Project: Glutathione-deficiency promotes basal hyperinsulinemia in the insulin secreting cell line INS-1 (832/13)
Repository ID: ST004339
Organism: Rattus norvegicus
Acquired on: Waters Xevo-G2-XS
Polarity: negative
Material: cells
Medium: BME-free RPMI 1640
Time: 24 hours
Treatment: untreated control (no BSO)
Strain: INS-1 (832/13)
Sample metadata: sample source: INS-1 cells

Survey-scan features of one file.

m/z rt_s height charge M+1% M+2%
343.057 390 7.1e3 1 19 -
136.963 390 1.8e4 - - -
335.074 390 1.8e4 1 11 -
664.117 391 5.6e4 1 21 5
675.765 391 2.7e4 2 69 -
433.119 391 7.2e3 - - -
686.098 391 5.2e3 1 30 -
406.114 391 2.0e4 1 20 -
314.964 391 1.3e4 1 17 9
434.148 391 4.7e3 - - -
449.118 392 1.5e4 - - -
422.110 392 8.4e3 - - -
286.068 392 7.1e3 - - -
686.838 392 6.6e3 2 66 -
405.121 392 5.9e3 - - -
408.095 392 5.8e3 1 21 -
392.100 392 4.8e3 - - -
290.981 392 1.5e4 - - -
429.015 392 7.8e3 1 25 15
358.088 392 7.6e3 - - -
288.036 392 7.1e3 - - -
388.968 392 5.4e3 - - -
71.013 392 4.9e3 - - -
455.097 392 3.6e4 1 17 -
376.454 392 2.4e4 - - -
435.171 392 1.2e4 1 22 -
174.970 392 8.0e3 - - -
628.810 393 6.4e3 2 64 -
214.049 393 3.8e4 - - -
478.201 393 3.6e4 1 20 4
321.051 393 4.6e3 - - -
531.120 394 8.5e3 - - -
506.208 394 6.1e3 1 24 -
992.479 394 6.0e3 2 95 -
775.193 394 4.8e3 - - -
302.099 394 2.7e4 1 13 -
550.143 394 7.8e3 1 22 -
273.039 395 1.2e4 - - -
407.167 395 1.0e4 - - -
689.814 395 6.1e3 2 86 -
502.176 396 7.5e3 1 28 -
502.181 396 5.8e3 1 36 -
352.996 396 4.8e4 1 10 51
356.992 396 1.7e4 - - -
318.130 396 5.2e3 - - -
382.101 397 5.3e3 - - -
225.098 397 1.8e4 - - -
462.176 398 1.5e4 - - -
321.130 398 1.1e4 1 15 -
141.016 399 8.1e3 - - -
254.990 399 1.3e4 - - -
920.962 399 7.5e3 2 96 -
280.105 399 8.1e3 - - -
316.114 399 7.7e3 - - -
393.149 400 5.7e3 - - -
288.087 400 7.9e3 - - -
78.957 400 8.0e3 - - -
316.085 401 6.9e3 - - -
246.097 401 5.6e3 - - -
218.067 401 6.0e4 1 8 -
200.056 401 3.6e4 - - -
391.136 401 2.4e4 1 17 -
308.417 401 2.2e4 - - -
639.187 401 8.3e3 1 30 9
246.100 401 5.9e3 - - -
260.076 401 5.2e3 - - -
319.135 401 4.8e3 - - -
128.034 402 3.0e4 1 6 -
532.189 402 2.4e4 1 24 6
102.055 402 6.1e3 - - -
219.069 402 5.0e3 - - -
233.078 402 1.7e4 - - -
565.091 402 1.5e4 1 24 13
472.736 402 6.6e3 2 42 -
879.388 403 2.3e4 2 97 -
272.086 403 1.7e4 1 13 -
1144.238 403 1.8e4 3 212 -
428.214 403 1.5e4 1 21 -
225.111 403 8.7e3 - - -
255.232 403 6.3e3 - - -
439.157 404 1.3e4 1 19 7
421.156 404 2.2e4 1 18 5
1145.907 404 7.4e3 1 7 -
442.154 404 7.3e3 1 25 -
386.033 404 6.0e3 - - -
423.279 404 5.6e3 - - -
405.152 405 1.8e4 1 19 -
243.096 405 6.9e3 - - -
255.235 405 6.3e3 - - -
396.116 405 1.1e4 1 19 -
396.112 406 1.2e4 1 18 -
508.144 407 6.6e3 1 27 12
305.131 407 5.9e3 - - -
304.115 407 4.2e4 - - -
398.128 407 2.3e4 1 17 -
185.057 407 8.9e3 - - -
185.054 408 7.6e3 - - -
239.870 408 6.2e3 - - -
522.202 408 5.6e3 - - -
240.870 408 1.4e4 1 7 -
238.869 408 9.2e3 - - -
237.870 408 8.1e3 - - -
162.892 408 5.9e3 - - -
434.993 408 5.0e3 - - -
175.035 408 2.1e4 - - -
234.873 408 8.0e3 - - -
242.873 408 5.2e3 - - -
203.066 409 7.6e3 - - -
522.207 409 4.9e3 1 30 -
225.166 409 5.7e3 - - -
210.089 409 4.8e3 - - -
280.105 410 2.4e4 - - -
391.136 410 1.1e4 - - -
366.120 410 7.5e3 1 18 -
534.096 411 1.2e4 1 23 13
436.229 411 1.2e4 - - -
219.063 411 7.5e3 - - -
421.075 412 1.6e4 1 15 6
558.064 412 2.5e4 1 16 -
204.049 412 1.5e4 1 11 -
633.323 412 8.8e3 1 27 -
478.181 412 7.1e3 - - -
248.973 412 8.6e3 - - -
260.089 412 4.7e3 - - -
306.083 413 4.0e4 - - -
203.067 413 1.5e4 - - -
471.102 413 6.5e3 1 21 -
424.032 413 5.1e3 - - -
462.183 413 1.1e4 - - -
186.039 413 1.0e4 - - -
406.021 413 5.6e3 1 19 -
508.144 413 1.1e4 1 23 8
448.168 413 6.2e3 1 46 -
601.278 413 5.3e3 2 76 -
477.190 414 1.4e4 - - -
343.091 414 8.6e3 1 16 -
612.575 414 5.1e3 3 75 -
693.297 414 2.5e4 1 32 8
560.255 414 1.0e4 1 31 -
919.368 414 6.7e3 2 91 -
458.224 414 6.3e3 1 28 -
237.090 414 3.9e4 - - -
469.162 414 1.2e4 1 24 -
425.124 414 4.7e3 - - -
266.087 415 4.7e3 - - -
489.148 415 7.2e3 1 21 13
864.418 415 6.6e3 2 72 -
172.958 415 3.7e4 - - -
196.993 415 1.3e4 1 14 9
232.925 415 8.8e3 1 18 -
76.969 415 4.8e3 - - -
94.980 416 1.2e4 - - -
391.146 416 1.0e4 1 20 -
229.082 416 9.6e3 - - -
246.071 416 9.5e3 - - -
429.059 416 8.5e3 1 19 -
462.178 416 5.3e4 - - -
463.393 416 6.3e3 - - -
154.946 416 2.0e4 - - -
171.006 416 1.3e4 - - -
334.124 418 2.3e4 1 14 9
220.064 418 1.3e4 - - -
197.567 418 6.1e3 - - -
440.345 418 4.1e4 - - -
476.195 418 1.8e4 - - -
396.142 418 1.5e4 1 22 -
440.517 418 8.7e3 - - -
494.028 418 4.7e4 1 9 81
424.046 418 4.0e4 - - -
492.026 418 3.4e4 - - -
493.028 418 2.0e4 - - -
377.067 418 1.2e4 - - -
292.070 418 1.1e4 - - -
325.184 418 7.0e3 - - -
302.068 418 6.9e3 - - -
599.192 418 6.0e3 - - -
459.172 418 5.9e3 - - -
318.048 418 5.7e3 - - -
623.221 418 5.0e3 - - -
562.035 419 1.5e4 - - -
291.085 419 1.2e4 - - -
389.050 419 1.2e4 - - -
432.091 419 7.1e3 - - -
604.058 419 6.5e3 - - -
435.122 419 6.2e3 - - -
191.018 419 5.7e3 - - -
156.926 419 1.6e4 - - -
175.937 419 8.9e3 - - -
660.003 420 2.0e4 - - -
426.023 420 6.4e3 1 15 -
540.287 420 6.8e4 1 4 -
760.069 420 5.5e4 1 22 8
236.882 420 2.2e4 - - -
880.021 420 1.8e4 1 27 15
540.478 420 1.7e4 1 11 -
176.917 420 1.2e4 - - -
408.011 420 1.1e4 1 12 -
1081.120 420 1.1e4 1 35 -
558.302 420 1.0e4 - - -
782.051 420 9.4e3 1 32 15
